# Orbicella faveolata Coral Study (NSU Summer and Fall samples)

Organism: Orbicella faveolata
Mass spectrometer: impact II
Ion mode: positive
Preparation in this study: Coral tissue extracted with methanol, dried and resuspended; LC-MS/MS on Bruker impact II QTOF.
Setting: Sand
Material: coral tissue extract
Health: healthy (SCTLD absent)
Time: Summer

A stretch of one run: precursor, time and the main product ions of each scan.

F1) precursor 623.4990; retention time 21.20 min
m/z: 101.0711
norm. int.: 999

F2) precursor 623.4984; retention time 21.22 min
m/z: 101.0710 540.0049
norm. int.: 999 69

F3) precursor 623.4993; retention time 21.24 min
m/z: 101.0712 393.9699 540.0068
norm. int.: 999 84 109

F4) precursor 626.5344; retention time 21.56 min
m/z: 81.0704 85.0286 144.1011 283.1891 626.5330
norm. int.: 45 997 110 67 999

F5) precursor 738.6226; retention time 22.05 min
m/z: 85.0287 104.1071 184.0728 474.3792 738.6214
norm. int.: 43 41 999 280 704

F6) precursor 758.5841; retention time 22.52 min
m/z: 73.0470 86.0968 147.0646 184.0728 221.0835 236.1492 299.0612 341.0168 474.3782 520.3625 758.5884
norm. int.: 146 50 148 999 115 272 181 88 128 123 673

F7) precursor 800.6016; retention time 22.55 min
m/z: 104.1071 105.1103 132.1017 184.0729 800.6019
norm. int.: 999 52 352 303 858

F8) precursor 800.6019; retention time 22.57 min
m/z: 104.1070 132.1017 184.0729 800.6019
norm. int.: 999 333 338 799

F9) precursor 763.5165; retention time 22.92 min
m/z: 101.0711 184.0729
norm. int.: 999 558

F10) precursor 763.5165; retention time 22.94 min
m/z: 101.0711 184.0729 236.1478
norm. int.: 999 931 44

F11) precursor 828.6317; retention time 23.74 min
m/z: 104.1073 184.0730 828.6312
norm. int.: 279 999 359

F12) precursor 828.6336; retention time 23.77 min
m/z: 104.1069 184.0728 826.5928 828.6310
norm. int.: 221 999 51 306
